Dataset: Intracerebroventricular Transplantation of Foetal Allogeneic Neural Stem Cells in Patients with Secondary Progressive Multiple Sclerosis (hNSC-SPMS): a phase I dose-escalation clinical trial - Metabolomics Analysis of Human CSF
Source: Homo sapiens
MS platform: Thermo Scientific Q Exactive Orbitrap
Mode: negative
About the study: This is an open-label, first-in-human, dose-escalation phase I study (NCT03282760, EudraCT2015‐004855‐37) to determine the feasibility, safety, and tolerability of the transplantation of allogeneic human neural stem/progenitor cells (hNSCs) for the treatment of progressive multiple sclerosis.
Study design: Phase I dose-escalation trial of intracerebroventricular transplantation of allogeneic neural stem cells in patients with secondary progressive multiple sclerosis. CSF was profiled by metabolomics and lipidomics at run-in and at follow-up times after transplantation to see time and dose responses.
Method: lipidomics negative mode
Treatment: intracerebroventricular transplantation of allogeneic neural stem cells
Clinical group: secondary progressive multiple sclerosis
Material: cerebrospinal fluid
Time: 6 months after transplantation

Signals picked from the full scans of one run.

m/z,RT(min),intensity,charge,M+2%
168.002,2.14,1.3e4,-,-
335.975,2.14,1.2e4,-,-
327.094,2.15,2.8e4,-,-
573.091,2.15,1.5e4,-,-
177.967,2.15,1.2e4,-,-
293.180,2.15,7.2e4,-,-
600.110,2.15,2.8e4,-,-
238.990,2.15,1.6e4,-,-
217.109,2.15,1.5e4,-,-
228.124,2.16,2.1e4,-,-
245.151,2.16,1.5e4,-,-
287.995,2.16,1.3e4,-,-
431.088,2.16,1.2e4,-,-
274.156,2.16,9.4e3,-,-
635.037,2.17,4.1e4,1,75
244.155,2.17,1.4e4,-,-
232.924,2.17,1.4e4,-,-
439.069,2.18,7.3e4,-,-
407.086,2.18,4.6e4,-,-
662.056,2.18,3.9e4,-,-
250.120,2.18,1.8e4,-,-
331.053,2.18,1.1e5,-,-
441.066,2.18,3.6e4,-,-
157.061,2.18,2.0e4,-,-
294.183,2.18,1.8e4,-,-
253.075,2.18,1.3e4,-,-
253.217,2.19,8.2e4,-,-
299.051,2.19,4.3e4,-,-
284.992,2.19,2.4e4,-,-
305.216,2.19,2.3e4,-,-
158.081,2.19,2.3e4,-,-
132.044,2.20,2.2e4,-,-
321.063,2.21,9.3e4,-,-
261.042,2.21,9.2e4,-,-
506.052,2.21,6.1e4,-,-
395.069,2.21,5.0e4,-,-
205.098,2.21,4.3e4,-,-
198.113,2.21,4.2e4,-,-
374.100,2.21,3.8e4,-,-
356.997,2.21,3.7e4,-,-
170.081,2.21,3.0e4,-,-
136.972,2.21,2.9e4,-,-
166.263,2.21,2.4e4,-,-
222.937,2.23,1.1e5,-,-
206.996,2.23,9.7e4,-,-
221.049,2.23,9.2e4,-,-
355.001,2.23,7.4e4,-,-
355.999,2.23,6.9e4,-,-
283.995,2.23,6.8e4,-,-
271.013,2.23,6.2e4,-,-
243.036,2.23,5.8e4,-,-
594.123,2.23,5.3e4,-,-
435.067,2.23,5.1e4,-,-
501.070,2.23,4.4e4,-,-
192.980,2.23,4.2e4,-,-
418.959,2.23,4.0e4,-,-
437.025,2.23,3.5e4,-,-
271.228,2.23,3.4e4,-,-
341.208,2.23,3.3e4,-,-
524.112,2.23,3.3e4,-,-
229.110,2.23,2.5e4,-,-
182.093,2.23,1.8e4,-,-
388.272,2.24,1.2e5,-,-
463.096,2.24,8.1e4,-,-
223.677,2.24,8.0e4,-,-
299.259,2.24,7.0e4,-,-
286.166,2.24,5.9e4,-,-
212.129,2.24,5.2e4,-,-
464.097,2.24,4.1e4,-,-
235.979,2.24,4.0e4,-,-
507.049,2.24,2.9e4,-,-
266.962,2.24,2.4e4,-,-
320.034,2.24,2.2e4,-,-
200.173,2.24,2.2e4,-,-
508.120,2.25,3.5e4,-,-
527.020,2.25,2.8e4,-,-
210.113,2.25,2.3e4,-,-
595.102,2.25,1.0e5,1,-
148.076,2.25,6.8e4,-,-
284.974,2.25,4.9e4,-,-
436.206,2.25,4.9e4,-,-
279.233,2.25,3.6e4,-,-
167.090,2.25,3.4e4,-,-
313.657,2.25,2.9e4,-,-
164.981,2.25,2.6e4,-,-
239.447,2.26,9.0e4,-,-
297.244,2.26,8.8e4,-,-
302.006,2.26,5.9e4,-,-
166.098,2.26,2.2e4,-,-
174.067,2.26,2.0e4,-,-
526.091,2.27,5.0e4,-,-
255.135,2.27,4.9e4,-,-
250.156,2.27,2.9e4,-,-
127.086,2.27,2.5e4,-,-
166.993,2.27,2.1e4,-,-
613.076,2.28,3.7e4,-,-
391.020,2.29,6.6e4,-,-
225.124,2.29,3.9e4,-,-
219.113,2.29,3.4e4,-,-
220.995,2.29,3.1e4,-,-
179.056,2.29,3.0e4,-,-
228.124,2.29,2.8e4,-,-
208.108,2.29,2.5e4,-,-
143.070,2.29,2.5e4,-,-
126.904,2.29,2.1e4,-,-
253.155,2.29,2.0e4,-,-
150.055,2.29,1.8e4,-,-
493.070,2.29,6.6e4,-,-
194.093,2.29,2.2e4,-,-
158.081,2.29,1.9e4,-,-
152.967,2.30,8.7e4,-,-
151.987,2.31,3.4e4,-,-
470.088,2.32,9.2e4,-,-
225.061,2.32,8.7e4,-,-
207.087,2.32,8.3e4,-,-
193.035,2.32,7.8e4,-,-
280.982,2.32,5.9e4,-,-
133.985,2.32,5.3e4,-,-
153.002,2.32,5.2e4,-,-
195.014,2.32,4.4e4,-,-
504.036,2.32,4.0e4,-,-
233.129,2.32,3.0e4,-,-
390.313,2.32,2.7e4,-,-
139.137,2.32,2.0e4,-,-
168.066,2.32,1.7e4,-,-
247.031,2.32,1.0e5,-,-
213.185,2.32,8.1e4,-,-
147.029,2.32,6.5e4,-,-
179.019,2.32,5.9e4,-,-
223.119,2.32,5.9e4,-,-
580.071,2.32,5.3e4,-,-
281.980,2.32,5.1e4,-,-
203.029,2.32,4.2e4,-,-
509.028,2.32,3.3e4,-,-
132.976,2.32,2.6e4,-,-
187.022,2.32,1.8e4,-,-
137.026,2.32,1.6e4,-,-
152.967,2.33,1.1e5,-,-
434.320,2.33,4.8e4,-,-
211.046,2.33,4.8e4,-,-
1357.250,2.33,2.9e4,-,-
284.162,2.33,2.7e4,-,-
202.098,2.33,2.4e4,-,-
135.055,2.33,1.9e4,-,-
359.048,2.34,9.0e4,-,-
454.069,2.34,7.5e4,-,-
169.034,2.34,5.7e4,-,-
434.012,2.34,4.8e4,-,-
581.069,2.34,4.4e4,-,-
303.003,2.34,4.2e4,-,-
473.109,2.34,3.6e4,-,-
582.105,2.34,3.4e4,-,-
148.821,2.35,1.1e5,-,-
208.976,2.35,9.9e4,-,-
731.066,2.35,9.2e4,1,-
305.964,2.35,9.1e4,-,-
244.997,2.35,9.0e4,-,-
457.064,2.35,8.7e4,-,-
418.959,2.35,7.9e4,-,-
154.946,2.35,6.6e4,-,-
490.999,2.35,5.9e4,-,-
507.014,2.35,5.6e4,-,-
421.048,2.35,5.1e4,-,-
488.109,2.35,5.0e4,-,-
463.328,2.35,4.7e4,-,-
508.031,2.35,4.6e4,-,-
473.063,2.35,4.4e4,-,-
388.861,2.35,3.8e4,-,-
149.060,2.35,3.3e4,-,-
473.218,2.35,3.1e4,-,-
429.047,2.36,1.0e5,-,-
471.066,2.36,8.5e4,-,-
274.972,2.36,7.8e4,-,-
507.139,2.36,7.7e4,-,-
821.117,2.36,7.4e4,1,-
432.305,2.36,6.8e4,-,-
493.124,2.36,6.5e4,-,-
287.045,2.36,5.9e4,-,-
472.067,2.36,5.7e4,-,-
306.961,2.36,5.5e4,-,-
431.088,2.36,4.9e4,-,-
565.019,2.36,4.3e4,-,-
302.023,2.36,3.8e4,-,-
453.092,2.36,2.8e4,-,-
143.107,2.36,2.4e4,-,-
185.092,2.36,2.0e4,-,-
505.018,2.37,6.6e4,-,-
604.087,2.37,4.9e4,-,-
491.998,2.37,3.2e4,-,-
397.245,2.37,3.1e4,-,-
228.983,2.37,3.0e4,-,-
216.124,2.37,1.8e4,-,-
655.422,2.39,7.6e4,-,-
583.029,2.39,3.6e4,-,-
197.129,2.40,5.2e4,-,-
479.109,2.40,5.1e4,-,-
655.068,2.40,4.3e4,-,-
358.994,2.41,8.0e4,-,-
213.149,2.41,4.2e4,-,-
317.072,2.43,8.6e4,-,-
